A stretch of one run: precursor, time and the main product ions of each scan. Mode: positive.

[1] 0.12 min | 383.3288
383.3290	100
130.9324	12
177.1179	11
135.1185	8
237.1074	7
279.1134	7
237.0656	7
237.1821	6
195.0174	5
177.0030	5
177.0407	5
237.1136	5
219.1040	4
237.1452	4
148.9472	4
237.1640	3
200.0567	3
195.0554	3
168.0621	3
237.0897	3
195.0681	3
166.9524	2

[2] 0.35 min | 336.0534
162.1121	100
331.0431	72
177.0424	46
243.0641	31
287.0566	25
198.0967	16
305.0609	15
331.2052	14
261.0826	11
199.0736	10
285.1161	8
269.0496	7
191.0315	7
225.0544	7
71.0389	5
144.0303	5
217.0792	4
213.0494	4
180.0810	4
331.1551	4
329.1113	3
145.0521	3

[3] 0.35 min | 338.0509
162.1113	100
331.0434	54
177.0400	26
305.0666	15
179.0370	15
287.0592	14
327.1521	9
198.1105	8
303.1250	8
180.0857	8
269.0502	7
243.0673	7
204.0191	5
261.1093	5
331.1756	4
198.0971	3
181.0282	3
180.0175	3
331.0768	2
331.0203	2

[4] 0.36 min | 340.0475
162.1129	100
331.0446	83
162.0551	24
305.0668	17
310.0816	14
287.0581	13
243.0623	12
198.0954	11
299.1481	10
157.1271	10
217.0854	8
179.0427	8
139.1160	7
284.0997	6
149.0221	5
336.1189	4
303.1360	3
285.1105	3
199.0383	3
180.0847	3

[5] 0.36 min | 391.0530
331.0417	100
162.1102	76
272.7899	29
287.0529	28
305.0653	27
149.0224	23
225.0531	18
340.1298	11
349.0544	8
309.0696	8
292.8767	8
285.1152	8
274.7938	7
243.0706	7
125.1107	7
217.0890	7
164.0293	6
243.0610	4
311.0881	4
96.9226	3
340.2612	3
336.1189	3

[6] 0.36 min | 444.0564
331.0448	100
305.0681	43
349.0564	40
149.0233	39
347.1117	27
162.1109	26
390.7024	22
154.8954	21
225.0573	19
390.9890	16
243.0631	12
272.7932	12
287.0573	11
182.0350	10
391.1071	9
285.1077	8
270.7949	8
199.0736	7
331.0819	6
331.2000	6
180.0857	6
287.0417	6

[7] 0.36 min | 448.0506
331.0486	100
390.9809	33
349.0537	28
390.7077	27
162.1090	26
347.1071	24
272.7956	23
243.0674	21
287.0507	19
198.0978	19
149.0241	17
443.9139	16
285.1117	13
331.0777	9
329.0985	9
323.1777	9
411.9690	8
225.0518	8
176.0086	7
311.0864	7
305.0594	7
167.0372	7

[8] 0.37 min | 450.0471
331.0469	100
202.9685	42
285.9755	41
411.9652	34
287.0577	32
391.0988	23
349.0485	21
305.0643	18
203.9711	17
162.1109	17
390.9779	15
284.9691	15
274.7949	15
390.7063	14
160.0374	13
112.8917	12
408.1807	11
149.0238	10
391.2102	8
329.0998	7
186.9929	7
305.0781	7

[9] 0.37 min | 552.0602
331.0426	100
285.9748	51
305.0668	42
284.9699	40
449.9778	37
411.9647	36
202.9689	26
261.0829	21
269.0443	20
272.8017	19
162.1092	16
349.0491	16
203.9724	15
112.8936	15
176.0627	14
287.0488	14
390.9556	14
390.9779	14
243.0634	13
355.0148	11
225.0561	11
329.1054	10

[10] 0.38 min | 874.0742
276.9007	100
292.8737	99
604.9131	82
608.7350	70
316.9245	65
440.9124	61
331.0437	56
284.9724	54
268.8285	54
506.7744	52
510.7621	50
424.9371	45
260.9284	45
270.8254	45
300.9466	43
294.8737	43
604.7518	39
428.9399	34
428.7589	32
526.9082	31
608.9110	31
234.9176	31

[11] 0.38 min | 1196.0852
316.9203	100
292.8727	93
604.9088	81
440.9055	73
276.8978	73
608.9124	69
608.7418	68
268.8304	64
300.9461	61
294.8745	58
874.6287	56
522.9073	56
218.9429	49
873.8395	46
604.7915	46
270.8276	44
331.0425	44
510.7628	42
526.9141	38
390.9816	37
284.9731	37
604.7524	34

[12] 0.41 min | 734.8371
316.9205	100
594.8746	87
496.8990	72
234.9164	58
692.8533	50
218.9425	44
332.8929	37
512.8731	27
300.9460	24
414.8961	24
398.9231	24
136.9403	16
734.8375	13
292.8751	12
644.9340	9
554.8558	7
610.8561	7
546.9496	6
472.8489	6
464.9515	6
578.9049	5
480.9248	5

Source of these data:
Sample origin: Homo sapiens
Material: plasma
Data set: Metabolomics Workbench ST000668 - GNPS - Diet manipulation on the lipidome
